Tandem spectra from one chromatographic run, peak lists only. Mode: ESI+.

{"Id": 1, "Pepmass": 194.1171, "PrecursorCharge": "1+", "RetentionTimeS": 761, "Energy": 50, "ions": [[58.0651, 386], [75.9208, 84], [107.0493, 280], [135.0440, 1000], [194.1170, 759]]}

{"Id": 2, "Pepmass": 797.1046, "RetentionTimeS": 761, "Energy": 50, "ions": [[403.7153, 1000]]}

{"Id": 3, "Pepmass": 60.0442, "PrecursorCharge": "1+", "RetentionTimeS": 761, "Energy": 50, "ions": [[43.0178, 324], [60.0443, 1000]]}

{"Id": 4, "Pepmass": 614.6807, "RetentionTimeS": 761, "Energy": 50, "ions": [[72.0810, 1000], [84.0808, 857], [129.1026, 504], [259.8586, 409], [583.0715, 508]]}

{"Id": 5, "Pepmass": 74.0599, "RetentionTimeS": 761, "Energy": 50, "ions": [[46.0650, 1000], [74.0602, 74]]}

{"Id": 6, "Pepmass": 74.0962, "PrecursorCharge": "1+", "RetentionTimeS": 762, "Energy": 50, "ions": [[46.0650, 102], [74.0963, 1000]]}

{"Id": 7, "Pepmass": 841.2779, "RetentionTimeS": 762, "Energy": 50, "ions": [[435.9718, 1000], [575.2323, 991]]}

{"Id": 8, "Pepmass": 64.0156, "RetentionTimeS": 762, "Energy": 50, "ions": [[62.7700, 1000]]}

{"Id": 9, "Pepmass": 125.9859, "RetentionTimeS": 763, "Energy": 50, "ions": [[74.0895, 618], [80.8822, 600], [84.9597, 706], [90.0640, 541], [108.0448, 1000]]}

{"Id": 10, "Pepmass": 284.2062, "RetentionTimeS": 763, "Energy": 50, "ions": [[50.5367, 793], [52.9981, 747], [80.6575, 879], [85.1626, 857], [102.5244, 1000], [224.9771, 877], [235.9567, 806]]}

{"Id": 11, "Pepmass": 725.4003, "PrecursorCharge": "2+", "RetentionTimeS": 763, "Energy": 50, "ions": [[702.4465, 764], [1174.7351, 1000]]}

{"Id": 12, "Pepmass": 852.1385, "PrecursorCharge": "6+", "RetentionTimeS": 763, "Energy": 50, "ions": [[1275.3256, 907], [1293.1625, 1000]]}

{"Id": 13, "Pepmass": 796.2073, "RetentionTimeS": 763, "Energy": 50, "ions": [[172.0095, 1000], [307.9854, 857], [456.7266, 928], [598.6270, 901]]}

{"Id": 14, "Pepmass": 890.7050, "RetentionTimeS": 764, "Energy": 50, "ions": [[647.2252, 729], [654.3650, 774], [674.3484, 917], [846.7419, 1000]]}

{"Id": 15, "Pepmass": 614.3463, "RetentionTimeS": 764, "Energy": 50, "ions": [[70.0649, 810], [72.0805, 696], [84.0807, 1000], [94.3982, 478]]}

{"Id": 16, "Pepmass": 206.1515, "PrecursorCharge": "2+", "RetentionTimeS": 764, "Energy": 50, "ions": [[58.0650, 530], [74.9998, 335], [84.0806, 467], [130.7668, 283], [135.1574, 310], [206.1523, 1000], [298.4558, 306], [324.5229, 347]]}

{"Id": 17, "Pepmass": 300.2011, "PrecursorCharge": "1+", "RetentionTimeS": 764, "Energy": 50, "ions": [[63.0986, 877], [85.6058, 924], [121.8472, 896], [127.3565, 854], [174.8110, 841], [193.4817, 1000], [205.8930, 895], [228.4358, 903]]}

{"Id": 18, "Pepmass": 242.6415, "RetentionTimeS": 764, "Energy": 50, "ions": [[55.9424, 504], [58.0649, 521], [58.7311, 534], [64.4324, 519], [64.7602, 544], [84.0809, 1000]]}

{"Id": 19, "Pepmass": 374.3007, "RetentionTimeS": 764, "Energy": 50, "ions": [[57.3644, 833], [62.1542, 1000], [71.6634, 874], [84.0469, 893], [108.4772, 873], [150.6266, 911], [161.7114, 936], [238.8854, 815], [357.6462, 946], [363.1903, 987]]}

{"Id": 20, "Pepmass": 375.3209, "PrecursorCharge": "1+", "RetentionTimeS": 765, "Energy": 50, "ions": [[59.4765, 962], [76.1333, 883], [100.6684, 837], [126.1921, 958], [148.3364, 928], [242.4982, 1000], [247.9462, 928], [262.3755, 875]]}

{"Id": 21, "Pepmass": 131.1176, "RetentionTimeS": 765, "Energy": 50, "ions": [[88.0759, 167], [131.1178, 1000]]}

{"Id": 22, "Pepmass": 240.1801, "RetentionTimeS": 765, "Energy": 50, "ions": [[94.5744, 824], [115.0679, 815], [119.1920, 807], [130.7340, 1000], [130.9339, 925], [141.7846, 834]]}

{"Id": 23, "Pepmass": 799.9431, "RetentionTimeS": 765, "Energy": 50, "ions": [[84.0807, 450], [110.0714, 1000], [132.5708, 308], [136.8074, 357], [228.4149, 402], [236.3047, 300]]}

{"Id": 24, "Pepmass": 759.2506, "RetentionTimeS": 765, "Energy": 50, "ions": [[82.2903, 545], [110.0712, 1000], [183.2206, 525], [365.5516, 472], [712.1758, 515]]}

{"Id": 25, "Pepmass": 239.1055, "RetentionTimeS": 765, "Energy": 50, "ions": [[64.8844, 267], [89.0599, 1000], [234.7429, 265], [235.1072, 285], [239.1061, 885]]}

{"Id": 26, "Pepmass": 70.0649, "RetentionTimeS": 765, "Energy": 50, "ions": [[51.3184, 197], [70.0650, 1000]]}

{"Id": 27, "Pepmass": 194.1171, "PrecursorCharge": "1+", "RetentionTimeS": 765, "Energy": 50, "ions": [[58.0651, 273], [79.9516, 76], [107.0492, 236], [135.0439, 1000], [194.1170, 688]]}

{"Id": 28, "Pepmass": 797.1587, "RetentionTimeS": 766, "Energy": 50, "ions": [[402.4589, 777], [404.1207, 779], [458.7693, 732], [461.9724, 867], [478.8776, 885], [479.8127, 783], [491.7732, 918], [513.3618, 960], [541.6875, 819], [635.1646, 832], [635.3182, 856], [638.7449, 976], [646.8329, 736], [718.4703, 851], [719.8826, 802], [737.9732, 1000]]}

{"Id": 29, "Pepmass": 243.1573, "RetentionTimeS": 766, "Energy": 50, "ions": [[68.4307, 623], [70.5075, 556], [83.5838, 599], [84.0447, 1000], [116.2484, 615], [134.2128, 537], [146.0353, 546], [146.3252, 595], [164.7724, 718]]}

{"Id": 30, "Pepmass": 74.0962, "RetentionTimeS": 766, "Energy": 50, "ions": [[46.0650, 102], [74.0963, 1000]]}

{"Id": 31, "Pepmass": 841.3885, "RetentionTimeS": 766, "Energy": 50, "ions": [[414.6076, 632], [553.3093, 701], [767.4412, 1000], [781.3326, 814], [829.6241, 893]]}

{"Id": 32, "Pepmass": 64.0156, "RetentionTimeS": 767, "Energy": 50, "ions": [[41.9500, 964], [44.2780, 1000], [49.2943, 980]]}

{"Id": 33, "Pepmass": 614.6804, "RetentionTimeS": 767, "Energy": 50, "ions": [[70.0650, 610], [72.0809, 887], [84.0808, 1000], [99.8897, 354], [129.1024, 589], [141.1362, 304]]}

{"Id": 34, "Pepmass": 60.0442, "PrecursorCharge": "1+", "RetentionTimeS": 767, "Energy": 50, "ions": [[42.0338, 23], [43.0178, 375], [60.0443, 1000]]}

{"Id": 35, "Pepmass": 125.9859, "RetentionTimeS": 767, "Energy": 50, "ions": [[42.0010, 467], [45.2167, 411], [72.0901, 443], [84.9599, 1000], [106.5921, 551]]}

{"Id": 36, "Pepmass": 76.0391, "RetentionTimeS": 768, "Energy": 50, "ions": [[58.0649, 686], [76.0394, 1000]]}

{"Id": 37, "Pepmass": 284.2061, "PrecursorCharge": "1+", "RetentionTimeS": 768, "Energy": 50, "ions": [[83.0933, 882], [89.0245, 882], [90.9922, 846], [92.8778, 789], [130.9502, 1000]]}

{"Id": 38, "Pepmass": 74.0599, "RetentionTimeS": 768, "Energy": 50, "ions": [[46.0650, 1000]]}

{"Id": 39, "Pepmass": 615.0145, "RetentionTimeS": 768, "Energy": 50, "ions": [[70.0654, 769], [72.0809, 986], [84.0808, 1000], [129.1023, 604], [225.1407, 389], [490.8256, 483]]}

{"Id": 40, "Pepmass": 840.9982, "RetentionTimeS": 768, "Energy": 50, "ions": [[571.0482, 1000]]}

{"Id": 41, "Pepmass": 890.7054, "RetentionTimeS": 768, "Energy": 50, "ions": [[508.2846, 832], [654.3539, 968], [693.3908, 774], [767.4469, 1000]]}

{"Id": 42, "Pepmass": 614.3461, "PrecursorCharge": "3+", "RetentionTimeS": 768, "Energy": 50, "ions": [[163.5410, 871], [301.0966, 902], [837.4893, 990], [1030.9043, 986], [1692.3167, 1000]]}

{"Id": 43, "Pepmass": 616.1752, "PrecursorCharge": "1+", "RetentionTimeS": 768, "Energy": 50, "ions": [[66.0143, 108], [119.0722, 137], [185.1205, 129], [497.1460, 414], [498.1487, 711], [557.1655, 711], [616.1738, 1000]]}

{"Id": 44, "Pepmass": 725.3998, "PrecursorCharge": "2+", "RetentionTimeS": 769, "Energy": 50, "ions": [[237.2798, 848], [260.7666, 916], [330.0833, 833], [385.5715, 918], [586.0307, 913], [678.7473, 1000], [940.8934, 973]]}

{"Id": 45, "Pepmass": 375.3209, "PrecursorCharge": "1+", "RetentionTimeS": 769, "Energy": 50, "ions": [[107.4809, 854], [283.1687, 998], [326.7980, 1000]]}

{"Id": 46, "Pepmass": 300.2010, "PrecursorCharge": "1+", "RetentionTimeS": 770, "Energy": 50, "ions": [[69.0593, 907], [82.5657, 916], [126.7784, 1000], [159.7615, 979], [271.5449, 927]]}

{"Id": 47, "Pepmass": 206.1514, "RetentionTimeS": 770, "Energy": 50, "ions": [[58.0650, 818], [68.9408, 475], [88.0215, 521], [91.9000, 442], [116.0531, 570], [206.1518, 1000]]}

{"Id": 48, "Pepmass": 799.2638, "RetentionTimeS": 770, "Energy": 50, "ions": [[84.0807, 667], [86.0965, 339], [110.0714, 1000], [111.0750, 339], [120.0807, 311], [129.1022, 441], [228.9314, 323], [364.7979, 309], [391.3828, 288]]}

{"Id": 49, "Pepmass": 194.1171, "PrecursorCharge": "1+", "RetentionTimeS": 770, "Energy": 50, "ions": [[58.0651, 351], [107.0491, 239], [109.0916, 82], [135.0438, 1000], [194.1171, 612]]}

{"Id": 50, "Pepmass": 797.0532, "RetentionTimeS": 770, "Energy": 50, "ions": [[461.2539, 912], [661.4117, 1000]]}

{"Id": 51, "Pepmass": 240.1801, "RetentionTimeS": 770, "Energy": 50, "ions": [[69.9836, 818], [80.9956, 868], [87.9002, 859], [231.0541, 1000]]}

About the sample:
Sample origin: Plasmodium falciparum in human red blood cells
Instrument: Thermo Orbitrap Exploris 240
Time: 12 h
Health: infected
Material: red blood cells
Treatment: vehicle (DMSO)
Strain: PfD7-GFP
Sample: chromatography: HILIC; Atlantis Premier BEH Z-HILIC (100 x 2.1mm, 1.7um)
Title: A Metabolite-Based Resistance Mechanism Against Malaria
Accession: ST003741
